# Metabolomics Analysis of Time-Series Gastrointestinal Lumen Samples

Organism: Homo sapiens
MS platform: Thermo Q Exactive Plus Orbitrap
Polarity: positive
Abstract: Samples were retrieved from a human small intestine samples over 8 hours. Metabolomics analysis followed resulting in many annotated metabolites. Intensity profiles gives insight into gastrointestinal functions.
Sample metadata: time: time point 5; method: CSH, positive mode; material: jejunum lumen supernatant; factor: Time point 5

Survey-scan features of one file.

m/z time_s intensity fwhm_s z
155.1548 626 1.0e5 2 -
803.5468 626 5.8e5 12 -
187.0623 626 4.1e5 341 -
252.0467 626 2.2e5 14 -
196.1809 626 1.7e5 6 -
352.2473 626 1.4e5 7 -
142.1596 626 1.2e5 2 -
805.5527 626 1.0e5 3 -
233.1226 626 1.0e5 4 -
264.9297 626 9.9e4 2 -
304.2622 626 1.5e5 20 -
198.1968 626 1.3e5 4 -
268.2280 626 1.2e5 3 -
336.2520 627 4.1e5 160 -
534.8746 627 1.6e5 12 -
140.9975 627 1.1e5 6 -
431.2400 627 1.1e5 6 -
196.1599 628 1.5e5 3 -
359.3283 628 1.1e5 7 -
844.8025 628 1.0e5 8 -
152.1441 628 9.8e4 5 -
258.1507 629 2.2e5 62 -
414.8701 629 1.2e5 2 -
450.3429 629 1.2e5 4 -
338.2679 629 1.1e5 4 -
548.8303 629 1.0e5 8 -
378.2993 629 1.3e5 8 -
854.8297 629 1.3e5 6 -
214.1512 630 4.4e5 4 -
215.0357 630 1.0e5 5 -
697.5923 630 5.9e5 5 1
214.1129 630 1.9e5 10 -
713.5656 631 1.9e5 5 1
410.8577 631 1.8e5 14 -
215.1058 631 1.2e5 19 -
602.8619 631 1.1e5 5 -
796.7417 631 1.0e5 5 -
214.1448 632 5.6e5 6 -
422.3281 632 1.5e5 10 -
124.0874 632 1.1e5 4 -
157.9916 632 9.9e4 17 -
125.1078 633 6.4e5 33 1
687.5503 633 5.1e5 5 1
369.3527 633 3.5e5 8 1
1320.1623 633 3.4e5 4 1
666.6210 633 3.3e5 4 1
1061.8539 633 2.2e5 3 1
159.0272 633 1.4e5 26 -
694.6518 633 1.1e5 2 -
341.3177 633 1.3e5 5 -
135.1021 634 6.2e5 71 -
214.0713 634 3.4e5 22 -
213.2288 634 2.3e5 3 -
214.9574 634 2.2e5 5 -
172.1338 634 1.2e5 6 -
412.8549 634 1.2e5 3 -
132.1388 634 1.1e5 4 -
214.0679 635 1.9e5 13 -
214.1267 635 1.0e5 4 -
214.0303 635 6.1e5 2 -
842.7629 636 4.8e5 4 1
800.7172 636 4.8e5 3 1
856.7786 636 2.9e5 5 1
779.6466 636 2.7e5 5 -
619.5082 636 2.0e5 3 -
799.6957 636 1.8e5 3 -
760.8261 636 1.5e5 4 -
196.1597 636 1.5e5 5 -
548.4693 636 1.3e5 6 -
795.6182 636 1.1e5 3 -
128.9540 636 1.1e5 4 -
385.3479 636 2.1e5 4 -
367.3373 636 1.5e5 3 -
793.6138 637 5.6e5 4 -
879.7440 637 1.1e5 3 -
524.8455 637 1.1e5 7 -
448.3517 637 1.0e5 5 -
214.0345 637 7.5e5 8 -
478.8455 637 1.8e5 7 -
828.7482 637 9.9e4 10 -
196.2221 638 1.0e5 6 -
125.1078 638 6.3e5 6 -
195.1866 638 1.7e5 5 -
214.1508 639 5.6e5 4 -
196.1805 639 1.6e5 4 -
198.1966 640 1.3e5 3 -
723.6070 640 1.9e5 3 -
666.8377 640 1.3e5 2 -
142.1595 640 1.2e5 3 -
157.0841 640 1.1e5 2 -
138.0919 640 1.0e5 5 -
125.9867 640 9.8e4 11 -
135.1021 641 5.7e5 8 -
196.1597 641 1.4e5 3 -
196.1190 641 9.8e4 4 -
214.0592 641 1.3e5 6 -
214.1165 642 1.7e5 5 -
199.1817 642 1.1e5 18 -
619.5081 642 1.7e5 5 -
448.3517 642 1.3e5 2 -
155.1548 642 1.2e5 3 -
268.2279 642 1.0e5 3 -
196.2199 642 9.8e4 7 -
213.2334 643 9.8e4 6 -
843.7661 643 2.3e5 4 1
243.9426 643 1.3e5 3 -
172.1339 643 1.3e5 11 -
369.3528 644 5.6e5 5 1
800.7171 644 4.5e5 5 1
779.6467 644 3.4e5 5 -
794.6171 644 3.1e5 4 1
410.8576 644 2.0e5 9 -
130.1619 644 1.8e5 2 -
857.7807 644 1.6e5 5 -
178.1345 644 1.5e5 15 -
1167.9171 644 1.3e5 5 1
799.6951 644 1.2e5 3 -
506.4228 644 9.9e4 4 -
196.1810 644 1.8e5 6 -
180.1026 644 1.5e5 4 -
158.0355 644 1.3e5 8 -
213.2289 645 1.9e5 5 -
214.9571 645 1.8e5 5 -
346.8823 645 1.2e5 3 -
166.1596 645 1.1e5 3 -
379.9178 645 1.1e5 5 -
178.1234 645 1.0e5 4 -
140.9978 645 1.3e5 15 -
158.0198 646 1.4e5 10 -
214.0355 647 6.6e5 4 -
196.1598 647 1.6e5 4 -
196.1218 647 1.0e5 13 -
187.1268 647 9.8e4 3 -
626.3507 647 1.5e5 5 -
381.2992 647 1.1e5 4 -
447.9058 648 1.0e5 3 -
252.0466 648 2.0e5 16 -
158.0642 648 1.0e5 7 -
694.8336 648 1.0e5 7 -
135.1021 649 5.7e5 21 -
214.0301 649 5.3e5 6 -
534.4532 649 1.5e5 3 -
210.0591 649 1.4e5 6 -
414.8697 649 1.1e5 12 -
284.9113 650 1.5e5 7 -
252.2329 650 1.0e5 6 -
676.8665 651 2.5e5 113 -
332.2209 651 1.1e5 7 -
140.9977 651 1.1e5 8 -
227.9560 651 1.1e5 5 -
829.7280 651 1.3e5 4 -
199.1834 651 1.0e5 4 -
215.1058 652 1.3e5 40 -
214.0678 652 1.7e5 5 -
241.2230 653 1.3e5 9 -
158.0353 653 1.3e5 8 -
142.0043 653 3.6e5 4 -
167.1549 653 1.6e5 18 -
292.2266 653 1.2e5 2 -
372.0480 653 1.0e5 6 -
699.6075 654 4.0e5 5 -
776.8143 654 1.0e5 4 -
196.1596 655 1.5e5 10 -
215.0364 655 1.0e5 12 -
702.8659 655 1.7e5 3 -
321.2607 655 1.3e5 2 -
530.8624 656 2.4e5 92 -
214.0678 656 2.1e5 2 -
715.5814 656 1.3e5 4 1
700.6110 656 1.8e5 5 -
213.2323 656 1.2e5 5 -
158.0200 656 1.1e5 6 -
412.8547 657 1.2e5 4 -
196.1805 657 1.7e5 8 -
214.0625 657 1.1e5 4 -
220.1681 658 1.1e5 5 -
689.5651 658 1.5e5 2 -
160.0150 658 1.4e5 5 -
156.1390 659 1.0e5 6 -
673.5923 659 3.2e5 5 -
881.7601 659 1.5e5 2 1
369.3521 659 1.3e5 4 -
447.9057 659 1.1e5 3 -
682.8081 659 1.0e5 4 -
481.2555 659 1.0e5 5 -
907.7749 659 1.0e5 2 1
214.9573 659 1.5e5 6 -
215.1516 659 9.9e4 20 -
200.1927 660 1.7e5 18 -
140.9979 660 1.1e5 9 -
142.0043 660 3.5e5 7 -
744.8538 660 1.8e5 13 -
674.5948 660 1.4e5 5 -
360.3248 660 1.1e5 3 -
548.8298 660 1.1e5 3 -
1324.1918 660 1.0e5 4 -
422.3280 661 1.3e5 4 -
198.9574 661 1.1e5 3 -
130.1617 661 2.1e5 6 -
304.2622 661 1.8e5 21 -
